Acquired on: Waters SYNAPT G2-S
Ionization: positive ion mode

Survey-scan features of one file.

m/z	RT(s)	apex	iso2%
363.161	207	9.1e2	-
166.072	207	8.5e2	-
424.195	207	8.3e2	-
297.167	207	8.2e2	-
267.120	207	7.3e2	-
328.211	207	6.6e2	-
343.149	207	6.3e2	-
144.102	207	6.3e2	-
128.050	207	6.1e2	-
285.076	207	5.7e2	-
307.128	207	5.5e2	-
315.137	207	5.4e2	-
196.097	208	1.2e3	-
210.112	208	1.1e3	-
153.041	208	7.8e2	-
296.196	208	7.0e2	-
303.136	208	6.9e2	-
487.506	208	6.7e2	-
153.055	208	6.6e2	-
150.055	208	6.5e2	-
152.107	208	6.3e2	-
322.939	208	6.2e2	-
223.108	208	5.4e2	-
326.145	208	5.3e2	-
158.027	209	2.5e3	-
258.116	209	1.1e3	-
615.403	209	1.0e3	-
168.102	209	8.3e2	-
267.140	209	6.8e2	-
268.165	209	6.8e2	-
178.086	209	6.7e2	-
107.085	209	6.0e2	-
235.144	209	5.4e2	-
263.085	209	5.3e2	-
194.104	210	1.8e3	-
310.212	210	1.7e3	-
833.240	210	1.6e3	-
182.118	210	1.0e3	-
761.217	210	1.0e3	-
305.303	210	9.4e2	-
313.118	210	8.6e2	-
244.118	210	7.3e2	-
105.070	210	6.8e2	-
259.075	210	6.7e2	-
121.065	210	6.6e2	-
234.133	210	5.8e2	-
555.310	210	5.8e2	-
457.089	212	2.7e3	-
759.221	212	2.1e3	-
133.065	212	1.5e3	-
309.110	212	1.4e3	-
339.122	212	1.1e3	-
220.062	212	9.1e2	-
167.082	212	8.5e2	-
255.101	212	5.8e2	-
401.120	212	5.4e2	-
123.044	213	3.0e3	-
107.049	213	2.6e3	-
419.133	213	2.4e3	-
308.104	213	2.4e3	-
441.114	213	1.9e3	-
216.123	213	1.5e3	-
365.101	213	1.1e3	-
191.143	213	9.2e2	-
165.055	213	7.1e2	-
189.053	213	6.6e2	-
285.112	213	6.6e2	-
205.083	213	5.7e2	-
179.034	213	5.5e2	-
147.044	214	1.6e3	-
267.101	214	1.2e3	-
285.125	214	1.0e3	-
268.117	214	6.3e2	-
557.069	214	5.1e2	-
237.149	215	2.3e3	-
520.114	215	1.9e3	-
487.062	215	1.2e3	-
835.239	215	9.1e2	-
282.145	215	8.5e2	-
471.088	215	7.1e2	-
335.112	216	6.0e2	-
241.152	216	5.6e2	-
119.049	216	5.1e2	-
165.066	217	2.1e3	-
223.169	217	8.7e2	-
759.213	217	8.3e2	-
181.052	217	7.2e2	-
315.049	217	5.3e2	-
426.175	217	5.1e2	-
213.087	218	1.3e3	-
181.104	219	8.2e2	-
158.416	219	5.3e2	-
266.150	220	9.5e2	-
301.070	220	7.0e2	-
256.104	221	2.1e3	-
223.133	221	9.4e2	-
199.063	221	8.4e2	-
324.228	221	5.7e2	-
158.408	221	5.6e2	-
302.149	222	9.9e2	-
190.050	222	8.6e2	-
485.047	222	6.2e2	-
140.107	223	1.4e3	-
112.112	223	1.2e3	-
142.086	223	6.0e2	-
158.422	223	5.1e2	-
263.101	224	7.6e2	-
112.050	224	5.2e2	-
151.039	225	1.1e3	-
197.117	225	9.2e2	-
158.396	225	7.3e2	-
179.118	225	6.9e2	-
198.074	225	6.1e2	-
491.118	225	5.8e2	-
158.452	225	5.5e2	-
149.060	226	1.1e3	-
217.097	226	8.0e2	-
154.123	226	6.9e2	-
114.091	226	6.8e2	-
221.093	226	6.4e2	-
275.091	226	5.2e2	-
160.097	226	5.2e2	-
287.091	228	5.6e2	-
237.149	229	2.2e3	-
162.055	229	2.0e3	-
135.081	229	1.5e3	-
175.148	229	1.2e3	-
553.292	229	9.2e2	-
423.163	229	7.3e2	-
363.163	229	7.1e2	-
181.086	230	2.9e3	-
209.056	230	1.9e3	-
267.059	230	1.3e3	-
167.070	230	1.2e3	-
335.110	230	1.1e3	-
759.227	230	8.8e2	-
154.061	230	8.7e2	-
155.045	230	7.4e2	-
341.182	230	5.4e2	-
385.207	230	5.3e2	-
191.046	231	1.2e3	-
379.137	231	1.2e3	-
179.045	231	6.7e2	-
125.035	231	5.6e2	-
433.112	232	2.5e3	-
151.074	232	5.5e2	-
103.054	233	1.1e3	-
177.164	234	1.4e3	-
158.413	234	6.0e2	-
188.034	236	2.0e3	-
118.065	236	1.7e3	-
507.115	236	9.3e2	-
323.194	236	8.4e2	-
102.055	237	1.7e3	-
178.050	237	1.7e3	-
201.066	237	1.3e3	-
158.060	237	7.9e2	-
399.125	237	6.9e2	-
144.335	237	5.9e2	-
144.297	237	5.7e2	-
160.040	238	2.3e3	-
157.076	238	2.3e3	-
130.065	238	2.0e3	-
203.082	238	1.8e3	-
245.092	238	1.5e3	-
309.179	238	1.4e3	-
299.055	238	1.3e3	-
175.087	238	1.1e3	-
132.045	238	1.1e3	-
144.361	238	8.3e2	-
144.385	238	6.4e2	-
244.080	238	5.6e2	-
144.331	238	5.6e2	-
146.060	239	2.4e3	-
263.103	239	1.9e3	-
221.092	239	1.2e3	-
144.369	239	7.7e2	-
463.993	239	6.1e2	-
144.346	239	6.1e2	-
445.075	239	6.1e2	-
288.200	240	2.8e3	-
382.150	240	1.1e3	-
144.364	240	7.8e2	-
144.401	240	7.3e2	-
346.221	240	6.8e2	-
144.415	241	8.0e2	-
144.379	241	7.0e2	-
144.374	242	8.4e2	-
144.065	242	8.2e2	-
144.411	242	5.2e2	-
283.163	244	1.0e3	-
167.087	244	8.1e2	-
186.076	244	5.5e2	-
452.154	245	1.8e3	-
259.096	245	1.6e3	-
332.134	245	1.1e3	-
215.048	245	5.9e2	-
144.428	245	5.7e2	-
473.082	245	5.1e2	-
256.048	246	1.2e3	-
156.042	246	9.7e2	-
247.202	246	7.5e2	-
267.137	247	1.3e3	-
134.060	247	1.0e3	-
199.075	247	7.4e2	-
128.071	247	6.9e2	-
147.116	247	5.6e2	-
144.227	247	5.2e2	-
144.119	248	1.7e3	-
220.083	248	9.9e2	-
135.030	248	7.7e2	-
144.406	248	7.3e2	-
227.070	248	6.9e2	-
261.181	249	1.9e3	-
238.093	249	1.5e3	-
144.350	249	6.4e2	-
144.423	249	6.1e2	-
144.045	249	5.9e2	-
184.108	249	5.9e2	-
144.253	249	5.2e2	-
136.039	250	1.3e3	-
380.133	250	9.5e2	-
210.112	250	6.4e2	-
165.091	250	5.2e2	-
279.134	251	2.9e3	-
254.150	251	7.0e2	-
132.065	252	7.4e2	-
181.086	252	5.9e2	-
209.153	252	5.1e2	-
255.134	252	5.1e2	-
148.133	253	2.4e3	-
241.086	253	1.9e3	-
527.048	253	1.9e3	-
137.060	253	1.0e3	-
136.062	253	9.3e2	-
107.049	253	9.1e2	-
149.096	253	8.6e2	-
222.098	253	8.2e2	-
209.117	253	7.7e2	-
165.066	253	7.4e2	-
153.066	253	7.1e2	-
265.119	253	6.3e2	-
158.060	253	5.9e2	-
136.076	253	5.7e2	-
191.143	253	5.6e2	-
169.061	253	5.1e2	-
112.076	254	2.8e3	-
184.097	254	2.8e3	-
171.077	254	2.5e3	-
378.085	254	1.7e3	-
129.055	254	1.5e3	-
172.096	254	1.4e3	-
148.097	254	1.2e3	-
189.125	254	1.1e3	-
152.071	254	1.0e3	-
417.116	254	1.0e3	-
350.124	254	1.0e3	-
269.149	254	9.5e2	-
183.044	254	8.4e2	-
243.134	254	8.4e2	-
261.145	254	8.1e2	-
199.108	254	8.0e2	-
287.054	254	8.0e2	-
192.032	254	7.4e2	-
285.102	254	7.2e2	-
213.123	254	7.2e2	-
110.060	254	7.1e2	-
130.086	254	7.1e2	-
174.091	254	7.0e2	-
228.098	254	6.9e2	-
124.076	254	6.8e2	-
263.070	254	6.3e2	-
171.116	254	6.0e2	-
195.075	254	5.7e2	-
175.149	254	5.4e2	-
203.107	254	5.4e2	-
315.064	254	5.2e2	-
165.055	255	1.8e3	-
196.083	255	1.4e3	-
156.032	255	9.0e2	-
307.032	255	7.9e2	-
207.138	255	7.3e2	-
231.134	255	7.0e2	-
366.118	255	6.4e2	-
130.050	255	6.3e2	-
127.023	256	8.8e2	-
179.070	256	7.0e2	-
202.052	256	6.9e2	-
463.087	256	5.3e2	-
228.096	257	6.6e2	-
152.035	257	6.2e2	-
187.074	258	9.6e2	-
437.102	258	9.3e2	-
562.117	258	8.5e2	-
210.043	258	7.9e2	-
154.050	258	7.5e2	-
275.073	258	7.4e2	-
156.102	258	7.3e2	-
224.112	258	6.9e2	-
525.102	258	6.6e2	-
312.089	258	5.7e2	-
286.140	258	5.5e2	-
194.067	258	5.5e2	-
166.087	258	5.2e2	-
511.053	258	5.1e2	-
116.107	260	2.7e3	-
206.102	260	2.5e3	-
150.058	260	2.2e3	-
447.092	260	2.0e3	10
209.128	260	1.5e3	-
217.119	260	1.2e3	-
138.022	260	1.2e3	-
310.128	260	1.2e3	-
125.071	260	1.1e3	-
188.092	260	9.5e2	-
175.109	260	7.8e2	-
289.139	260	7.6e2	-
123.044	260	7.5e2	-
686.200	260	6.2e2	-
656.088	260	6.1e2	-
406.061	260	6.0e2	-
223.143	260	5.5e2	-
122.060	260	5.5e2	-
158.081	260	5.3e2	-
270.193	260	5.2e2	-
536.165	260	5.1e2	-
183.113	261	2.2e3	-
181.133	261	1.1e3	-
610.183	261	9.8e2	-
165.102	261	9.4e2	-
240.159	261	9.4e2	-
227.139	261	8.4e2	-
153.139	261	6.5e2	-
281.047	261	6.1e2	-
157.098	261	6.0e2	-
813.601	262	2.9e3	-
688.586	262	2.7e3	-
179.005	262	2.3e3	-
689.585	262	2.3e3	-
689.083	262	9.2e2	-
172.109	262	8.2e2	-
754.090	262	7.7e2	-
626.580	262	7.1e2	-
611.184	262	6.8e2	-
751.598	263	1.5e3	-
100.076	263	1.4e3	-
752.591	263	1.2e3	-
690.085	263	9.4e2	-
433.111	263	8.1e2	-
558.127	263	7.9e2	-
398.034	264	9.4e2	-
574.122	264	5.1e2	-
332.134	265	2.0e3	-
218.138	265	1.2e3	-
523.047	265	8.3e2	-
459.475	266	6.0e2	-
414.006	266	5.9e2	-
274.118	267	1.6e3	-
133.076	267	1.6e3	-
120.101	267	8.1e2	-
256.177	267	6.4e2	-
157.064	267	6.0e2	-
159.113	268	1.4e3	-
239.140	268	7.2e2	-
284.331	269	7.3e2	-
180.087	269	6.0e2	-
114.092	270	1.9e3	-
514.533	270	1.6e3	-
168.150	270	1.5e3	-
210.113	271	6.7e2	-
206.118	272	1.4e3	-
758.219	272	1.0e3	53
305.186	272	1.0e3	-
283.123	272	5.7e2	-
190.097	272	5.4e2	-
304.300	273	2.7e3	-
164.071	273	2.2e3	-
684.203	273	1.1e3	-
240.268	273	9.5e2	-
209.117	273	5.4e2	-
307.202	273	5.3e2	-
325.054	275	1.1e3	-
326.087	275	9.4e2	-
241.155	275	8.6e2	-
100.076	275	6.8e2	-
187.123	275	5.3e2	-
174.113	276	2.9e3	-
133.032	276	1.6e3	-
160.038	276	1.3e3	-
303.071	276	1.1e3	-
116.047	276	9.8e2	-
319.201	276	9.6e2	-
120.045	276	6.7e2	-
268.299	276	6.3e2	-
215.118	276	5.4e2	-
458.471	277	1.3e3	-
237.160	277	1.0e3	-
239.139	277	9.5e2	-
226.155	278	2.8e3	-
209.128	278	2.3e3	-
